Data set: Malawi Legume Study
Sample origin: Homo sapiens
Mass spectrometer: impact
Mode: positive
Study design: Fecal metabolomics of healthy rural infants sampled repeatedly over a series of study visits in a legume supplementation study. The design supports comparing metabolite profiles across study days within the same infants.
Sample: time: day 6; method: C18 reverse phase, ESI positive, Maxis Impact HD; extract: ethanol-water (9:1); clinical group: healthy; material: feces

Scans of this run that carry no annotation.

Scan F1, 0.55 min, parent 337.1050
- VS, 50-100%: 337.103
- M, 5-20%: 84.045 153.064 203.028 210.979 214.993 249.069 258.986 274.904 278.988 291.069 312.294 319.868 335.179

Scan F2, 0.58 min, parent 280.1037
- VS, 50-100%: 150.058
- S, 20-50%: 84.043 104.056 133.032 262.074
- M, 5-20%: 102.053 130.048 152.055 168.039 168.064 187.976 216.073 217.073 280.107

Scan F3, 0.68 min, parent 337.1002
- VS, 50-100%: 126.049 129.052 187.780 192.062 194.043 240.000 285.116 296.913 310.927 316.019 316.932 325.930
- S, 20-50%: 189.001 217.068

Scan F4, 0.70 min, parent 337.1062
- VS, 50-100%: 337.109
- M, 5-20%: 109.064 127.039 161.009 170.042 179.019 179.076 218.998 247.050 257.888 266.971 297.006 313.087 335.120

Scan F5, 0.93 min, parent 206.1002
- VS, 50-100%: 188.070
- S, 20-50%: 146.059
- M, 5-20%: 118.064 144.080 159.092 189.073
- W, 0-5%: 132.082 170.062

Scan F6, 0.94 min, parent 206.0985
- VS, 50-100%: 188.071
- S, 20-50%: 146.060
- M, 5-20%: 118.065 144.081 159.091 189.074
- W, 0-5%: 130.066 143.070 170.060

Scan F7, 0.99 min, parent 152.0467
- VS, 50-100%: 138.026
- S, 20-50%: 115.026 129.019
- M, 5-20%: 89.059 97.013 98.978 112.018 117.020 120.015 129.148 130.015 147.025 150.031 152.048

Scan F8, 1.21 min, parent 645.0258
- VS, 50-100%: 98.060 99.035 261.149 339.913 358.365 391.073 466.425 466.478 468.872 470.917 474.953 516.312 526.196 568.928

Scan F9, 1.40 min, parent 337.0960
- VS, 50-100%: 119.077 130.034 158.970 203.953 204.880 232.925 243.019 251.007 256.076 263.983 267.052 291.840 312.994 313.118

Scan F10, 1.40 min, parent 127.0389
- VS, 50-100%: 84.959 127.039
- M, 5-20%: 81.072 102.970 104.029 108.043
- W, 0-5%: 88.951 116.000 120.976

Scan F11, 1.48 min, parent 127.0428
- VS, 50-100%: 84.960
- M, 5-20%: 84.045 102.967 109.028 120.979

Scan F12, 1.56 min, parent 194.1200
- VS, 50-100%: 194.116
- S, 20-50%: 135.047
- M, 5-20%: 89.045 95.085 107.045 116.001 133.084 137.096 146.997 152.951 155.007 161.956 170.969 179.999

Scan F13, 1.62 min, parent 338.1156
- VS, 50-100%: 130.068 295.265 331.222
- S, 20-50%: 80.945 206.930 215.025 219.016 220.998 227.993 271.193 284.888 290.998 314.871 323.874

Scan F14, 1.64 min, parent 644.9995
- VS, 50-100%: 80.944 126.056 228.985 249.880 331.861 452.719 465.432 490.846 518.799 531.973 557.944 560.723 569.920 572.349

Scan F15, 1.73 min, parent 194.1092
- VS, 50-100%: 135.043
- S, 20-50%: 91.054 107.049 131.032 145.029 149.007 179.049 191.032
- M, 5-20%: 116.000 140.000 147.000 177.048

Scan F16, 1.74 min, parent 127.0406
- VS, 50-100%: 84.959 127.039
- M, 5-20%: 83.059 84.936 86.956 88.023 97.990 99.019 102.968 120.982

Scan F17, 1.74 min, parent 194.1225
- VS, 50-100%: 135.045
- S, 20-50%: 165.037
- M, 5-20%: 162.058 170.073 170.980

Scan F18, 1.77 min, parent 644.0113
- VS, 50-100%: 644.011
- M, 5-20%: 174.038 333.088 336.344 350.421 370.373 384.835 410.038 418.955 444.943 496.986 519.948 544.082 561.576

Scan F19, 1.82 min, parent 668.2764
- VS, 50-100%: 319.139 522.222 668.274
- S, 20-50%: 126.053 130.067 302.110 523.232 622.031
- M, 5-20%: 186.088 188.067 260.101 286.091 320.151 344.129

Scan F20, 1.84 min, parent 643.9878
- VS, 50-100%: 134.923 145.051 186.072 291.080 412.901 423.328 454.860 469.205 507.959 533.586 550.909 561.928 587.006 641.242

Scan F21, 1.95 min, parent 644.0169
- VS, 50-100%: 644.012
- M, 5-20%: 302.971 391.081 410.107 441.865 452.994 456.662 485.009 490.670 543.071 543.774 561.169 565.382 570.291

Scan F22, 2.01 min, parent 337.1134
- VS, 50-100%: 143.034 153.096 177.005 188.917 232.924 247.974 272.208 280.996 309.912 313.935 331.218 331.281
- S, 20-50%: 242.041 291.108

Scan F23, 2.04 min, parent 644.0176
- VS, 50-100%: 644.015
- M, 5-20%: 86.102 300.964 324.022 337.418 367.196 400.067 444.713 444.996 454.144 502.995 563.598 600.643 610.969

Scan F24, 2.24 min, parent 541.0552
- VS, 50-100%: 271.031
- S, 20-50%: 156.009
- M, 5-20%: 108.044 272.032 273.034 345.000 374.198 453.040 485.007
- W, 0-5%: 78.002 156.039 175.993 353.118 410.028

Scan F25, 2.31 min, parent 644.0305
- VS, 50-100%: 186.076 204.075 245.932 309.940 349.154 400.913 422.316 444.087 462.531 464.513 470.965 473.075 512.681 559.976

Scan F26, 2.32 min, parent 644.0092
- VS, 50-100%: 644.014
- M, 5-20%: 81.035 157.078 159.006 414.953 514.340 515.750 517.255 523.611 527.498 580.341 614.442 628.917 641.013

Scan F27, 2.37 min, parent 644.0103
- VS, 50-100%: 644.012
- M, 5-20%: 149.057 204.089 223.957 246.096 326.870 375.972 430.007 469.455 486.103 498.088 552.202 567.906 608.531

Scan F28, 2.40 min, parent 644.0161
- VS, 50-100%: 144.071 278.148 292.850 397.884 448.915 491.799 501.138 509.124 518.008 553.465 564.807 590.488 596.257 622.033

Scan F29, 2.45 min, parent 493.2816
- VS, 50-100%: 493.286
- M, 5-20%: 75.045 119.048 138.083 155.120 222.994 229.178 229.203 231.061 265.086 364.727 420.887 464.262 484.531

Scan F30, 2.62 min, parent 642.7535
- VS, 50-100%: 547.029 642.750
- S, 20-50%: 213.125 286.919 329.157 368.224 379.950 427.982 444.235 476.438 515.886 516.206 541.559 622.034

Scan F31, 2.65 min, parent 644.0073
- VS, 50-100%: 644.009
- M, 5-20%: 317.061 343.169 353.100 382.200 410.475 445.075 452.871 563.979 570.232 593.139 597.601 625.183 635.382

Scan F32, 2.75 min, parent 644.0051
- VS, 50-100%: 644.013
- M, 5-20%: 206.118 308.923 372.256 396.665 486.562 509.891 524.694 533.892 572.049 577.529 622.060 629.176 642.102

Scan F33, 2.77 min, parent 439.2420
- VS, 50-100%: 147.043 204.104 292.205
- S, 20-50%: 293.204 439.241
- M, 5-20%: 119.046 203.117 205.109 274.190 275.181 318.174 330.996 421.204 423.001

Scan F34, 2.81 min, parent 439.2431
- VS, 50-100%: 147.045 292.204 439.240
- S, 20-50%: 204.102 293.205
- M, 5-20%: 119.055 148.050 215.107 274.196 275.178 292.162 294.207 367.155 382.021

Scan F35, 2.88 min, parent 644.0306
- VS, 50-100%: 361.749 368.249 377.743 462.905 464.982 472.826 475.006 481.068 502.132 512.390 515.610 536.036 584.956 602.004

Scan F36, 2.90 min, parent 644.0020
- VS, 50-100%: 644.006
- M, 5-20%: 261.046 302.145 396.400 418.969 446.052 459.878 495.931 507.183 529.297 565.115 569.563 602.719 632.602

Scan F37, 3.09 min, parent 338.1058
- VS, 50-100%: 338.110
- M, 5-20%: 125.988 130.057 141.039 145.106 178.977 193.014 236.044 247.087 255.005 273.101 274.050 314.845 314.901

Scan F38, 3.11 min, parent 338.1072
- VS, 50-100%: 127.071 152.988 207.013 310.940
- S, 20-50%: 131.001 172.999 219.024 249.150 250.939 251.913 257.009 263.078 295.191 304.907

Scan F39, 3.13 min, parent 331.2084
- VS, 50-100%: 331.207
- M, 5-20%: 132.103 132.963 165.051 189.106 239.237 251.151 265.246 276.990 281.995 288.891 305.880 306.160 329.205

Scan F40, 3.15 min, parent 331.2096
- VS, 50-100%: 331.210
- S, 20-50%: 329.195
- M, 5-20%: 134.997 148.046 149.058 163.006 227.069 248.746 249.926 279.107 301.114 308.970 317.142
- W, 0-5%: 177.012

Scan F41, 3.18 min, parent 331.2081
- VS, 50-100%: 331.209
- M, 5-20%: 149.062 218.031 222.959 224.062 239.245 247.094 267.915 268.161 280.080 287.037 293.909 301.007 329.194

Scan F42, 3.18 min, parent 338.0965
- VS, 50-100%: 178.023 188.142 219.923 233.940 235.097 241.908 253.102 273.136 279.155 286.133 312.913 317.044 325.123 328.826

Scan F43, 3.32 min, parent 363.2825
- VS, 50-100%: 84.080 99.989 115.080 117.996 139.083 175.171 199.028 246.865 294.111 295.199 325.904 343.785 350.947 360.393

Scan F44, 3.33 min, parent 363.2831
- VS, 50-100%: 119.084 193.140 245.074 245.176 259.872 261.027 292.896 306.209 313.007 313.913 337.218 339.980 352.762 361.208

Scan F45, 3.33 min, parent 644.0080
- VS, 50-100%: 644.010
- M, 5-20%: 161.133 174.137 213.052 257.187 297.226 410.130 428.675 483.138 493.269 508.126 552.658 562.578 615.780

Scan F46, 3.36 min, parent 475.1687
- VS, 50-100%: 299.140
- S, 20-50%: 475.176
- M, 5-20%: 212.136 238.034 300.142 333.020 381.096 386.469 390.008 416.075 447.674 450.046 458.127 473.306

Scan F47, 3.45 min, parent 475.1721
- VS, 50-100%: 299.139
- S, 20-50%: 300.142 475.176
- M, 5-20%: 250.716 253.134 271.146 274.011 277.083 298.993 406.683 414.962 443.038 472.189 473.261

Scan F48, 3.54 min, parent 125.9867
- VS, 50-100%: 84.960
- S, 20-50%: 102.972
- M, 5-20%: 110.973 120.979 124.024

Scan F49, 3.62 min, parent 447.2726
- VS, 50-100%: 447.276
- S, 20-50%: 428.134
- M, 5-20%: 100.078 136.061 159.141 181.061 196.944 211.084 245.134 296.094 352.916 353.237 391.132 433.343

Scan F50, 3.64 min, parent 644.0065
- VS, 50-100%: 644.011
- M, 5-20%: 179.816 243.017 317.103 360.879 383.678 426.078 498.152 507.444 537.678 571.595 602.993 614.097 641.034

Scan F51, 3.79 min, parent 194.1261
- VS, 50-100%: 135.045
- S, 20-50%: 142.981 170.946 190.029
- M, 5-20%: 174.003 190.191

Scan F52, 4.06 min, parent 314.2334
- VS, 50-100%: 149.062
- S, 20-50%: 85.026 105.032 158.995 255.167 294.121 312.217
- M, 5-20%: 128.023 150.063 201.029 204.937 276.018 295.220 302.917

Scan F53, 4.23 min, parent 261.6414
- VS, 50-100%: 241.127
- S, 20-50%: 232.122 250.130
- M, 5-20%: 113.960 169.066 200.097 205.022 205.106 214.103 223.127 225.102 229.166 253.126 259.139

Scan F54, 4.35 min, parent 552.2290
- VS, 50-100%: 413.235 529.213
- S, 20-50%: 395.237 431.245 493.196 511.200 530.215
- M, 5-20%: 216.193 338.940 396.225 432.256 449.258 494.193 512.207

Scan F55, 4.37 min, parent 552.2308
- VS, 50-100%: 529.217
- S, 20-50%: 395.227 413.232 493.195 511.204
- M, 5-20%: 161.136 163.149 269.106 396.231 414.239 431.247 494.202 512.197 530.216

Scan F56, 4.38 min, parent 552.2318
- VS, 50-100%: 529.213
- S, 20-50%: 395.230 413.236 431.249 493.191 511.204 530.221
- M, 5-20%: 201.169 251.098 269.005 414.245 432.257 494.200 512.213

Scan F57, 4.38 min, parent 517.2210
- VS, 50-100%: 142.938 517.221
- M, 5-20%: 162.115 280.928 289.940 299.147 303.236 320.003 360.051 364.831 365.136 461.037 462.437 471.377

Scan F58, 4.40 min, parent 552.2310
- VS, 50-100%: 529.216
- S, 20-50%: 413.238 493.192 511.201 530.222
- M, 5-20%: 395.226 414.231 431.249 432.246 494.197 512.207 531.218 547.232
- W, 0-5%: 449.255

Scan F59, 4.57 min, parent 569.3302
- VS, 50-100%: 357.281 358.284
- M, 5-20%: 119.078 120.083 141.016 171.114 181.122 235.179 275.204 375.297 397.034 405.003 527.534 533.315

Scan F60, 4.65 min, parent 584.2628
- VS, 50-100%: 297.127
- S, 20-50%: 584.261
- M, 5-20%: 217.033 233.971 237.107 238.111 269.127 390.182 409.207 450.203 457.319 541.259 543.664 565.243

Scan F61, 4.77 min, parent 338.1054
- VS, 50-100%: 338.105
- S, 20-50%: 151.063 309.687 312.898 316.114
- M, 5-20%: 143.001 173.059 200.965 219.074 221.903 273.029 273.137 296.958 306.717

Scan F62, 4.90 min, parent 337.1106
- VS, 50-100%: 337.106
- M, 5-20%: 83.087 195.008 205.122 226.006 233.068 238.876 261.014 273.016 283.115 292.018 300.203 325.214 335.148

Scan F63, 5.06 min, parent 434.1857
- VS, 50-100%: 119.086
- S, 20-50%: 135.080 233.076 300.112 367.150 415.213
- M, 5-20%: 120.090 153.031 166.038 175.047 281.143 367.653 368.155 434.192

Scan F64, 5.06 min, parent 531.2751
- VS, 50-100%: 119.085
- S, 20-50%: 118.087
- M, 5-20%: 120.089 133.064 135.078 235.150 397.200 531.280
- W, 0-5%: 222.040 263.135 277.082 308.127 411.177 453.165

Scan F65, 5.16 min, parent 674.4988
- VS, 50-100%: 674.501
- S, 20-50%: 136.007 137.134 213.041 223.076 245.070 266.097 311.133 326.813 399.411 437.210 500.341 556.057 649.021

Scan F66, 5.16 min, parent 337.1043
- VS, 50-100%: 337.105
- M, 5-20%: 84.961 153.027 223.091 234.855 241.167 262.933 292.000 299.130 331.211 335.255
- W, 0-5%: 181.013 245.968 320.879

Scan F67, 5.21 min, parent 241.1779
- VS, 50-100%: 241.178
- W, 0-5%: 120.058 133.067 153.008 162.993 168.981 197.012 197.999 198.954 208.075 217.019 218.126 225.117 231.968

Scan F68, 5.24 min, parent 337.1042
- VS, 50-100%: 337.105
- M, 5-20%: 271.163 308.820
- W, 0-5%: 246.137 294.060 299.080 303.241 304.072 315.078 330.669 331.184 331.220 333.414 334.886

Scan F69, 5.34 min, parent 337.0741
- VS, 50-100%: 130.032 200.055 232.933 234.908 269.903 291.970 302.953 312.913 313.959 323.070
- S, 20-50%: 250.929 261.006 305.032 335.153

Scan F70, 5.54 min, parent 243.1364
- VS, 50-100%: 243.138
- M, 5-20%: 88.076 117.073 147.076 187.038 213.000 218.043 219.032 226.220 229.092 230.000 238.861

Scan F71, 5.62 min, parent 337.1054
- VS, 50-100%: 337.106
- M, 5-20%: 126.999 141.015 182.982 214.869 221.068 256.995 259.126 279.120 291.022 311.864 323.041 326.085 331.215

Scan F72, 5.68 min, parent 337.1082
- VS, 50-100%: 337.105
- M, 5-20%: 133.061 137.097 138.940 149.067 177.127 181.049 189.010 249.180 261.007 261.109 304.949 306.902 335.225

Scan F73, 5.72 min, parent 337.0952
- VS, 50-100%: 75.085 123.115 151.013 183.140 215.024 235.284 242.763 244.961 278.091 279.125 298.987 321.210 333.167 334.998

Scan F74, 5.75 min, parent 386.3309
- VS, 50-100%: 133.064 386.328
- M, 5-20%: 85.028 97.105 121.103 125.100 134.068 251.130 252.133 274.051 278.085 327.252 347.128 367.335

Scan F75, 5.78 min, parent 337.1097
- VS, 50-100%: 99.044 210.988 262.015 273.002 284.914 292.910 303.278
- S, 20-50%: 90.062 168.911 297.897 311.075 313.213 330.059 332.224

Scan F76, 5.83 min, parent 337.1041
- VS, 50-100%: 337.105
- M, 5-20%: 95.085 102.967 266.956 270.873 277.004 280.302 283.095 291.168 291.191 293.178 313.906 317.006 335.261

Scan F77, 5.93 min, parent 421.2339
- VS, 50-100%: 421.237
- M, 5-20%: 123.081 125.055 135.060 146.979 198.940 221.053 242.080 321.148 322.143 360.286 366.767 412.132 418.409

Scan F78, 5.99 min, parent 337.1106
- VS, 50-100%: 99.076 156.040 172.789 174.008 191.058 203.052 214.999 266.067 271.149 289.073 309.939 313.156 314.031 335.309

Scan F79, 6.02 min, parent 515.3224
- VS, 50-100%: 515.317
- M, 5-20%: 106.048 107.030 117.069 218.971 232.067 273.136 310.100 346.790 380.834 451.052 462.565 474.269 496.251

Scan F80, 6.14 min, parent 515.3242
- VS, 50-100%: 515.320
- M, 5-20%: 104.106 202.027 216.945 334.974 402.997 421.670 432.532 439.724 440.231 450.049 459.238 460.250 477.686

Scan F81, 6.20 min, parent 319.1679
- VS, 50-100%: 319.166
- S, 20-50%: 86.098
- M, 5-20%: 80.947 85.099 118.000 118.922 211.919 215.961 253.870 297.189 299.317 300.184 303.134 303.166

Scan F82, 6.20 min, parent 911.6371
- VS, 50-100%: 911.635
- M, 5-20%: 175.087 213.112 264.273 317.060 339.146 459.136 459.991 518.304 572.972 806.713 807.508 871.017 909.020

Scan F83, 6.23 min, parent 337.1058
- VS, 50-100%: 337.106
- M, 5-20%: 152.887 252.255 298.062 301.054 331.229 335.127
- W, 0-5%: 158.932 233.911 335.253

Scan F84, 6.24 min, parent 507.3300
- VS, 50-100%: 507.329
- M, 5-20%: 127.040 155.013 163.002 235.081 299.257 319.886 410.282 431.153 457.145 466.053 471.050 487.190 505.339

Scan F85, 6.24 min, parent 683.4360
- VS, 50-100%: 683.430
- M, 5-20%: 255.989 256.150 270.944 282.988 298.984 299.267 313.267 347.171 384.319 559.059 590.946 613.999 669.112

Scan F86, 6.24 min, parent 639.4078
- VS, 50-100%: 639.408
- M, 5-20%: 125.020 127.031 195.026 200.098 331.170 400.116 401.725 486.021 535.288 553.292 579.229 594.865 600.598

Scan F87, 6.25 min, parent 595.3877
- VS, 50-100%: 595.380
- S, 20-50%: 509.275
- M, 5-20%: 197.015 199.089 231.049 349.055 360.683 414.981 426.962 451.026 543.088 545.027 576.294 592.343

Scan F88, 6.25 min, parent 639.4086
- VS, 50-100%: 639.408
- M, 5-20%: 272.835 364.144
- W, 0-5%: 104.107 156.989 170.081 358.859 454.227 458.008 463.306 475.237 518.323 553.300 637.385

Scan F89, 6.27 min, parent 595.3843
- VS, 50-100%: 595.383
- W, 0-5%: 104.108 153.078 156.075 199.096 292.232 471.025 475.341 493.216 496.243 509.265 512.288 542.329 549.589

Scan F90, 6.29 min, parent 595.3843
- VS, 50-100%: 595.386
- M, 5-20%: 242.285 265.012
- W, 0-5%: 104.109 123.078 139.075 171.067 213.063 240.133 313.156 339.298 364.956 415.180 515.068

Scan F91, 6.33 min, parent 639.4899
- VS, 50-100%: 339.222 357.234 639.489
- S, 20-50%: 375.242
- M, 5-20%: 321.213 322.218 340.224 358.233 376.247
- W, 0-5%: 337.208 339.156 375.196 591.197 637.494
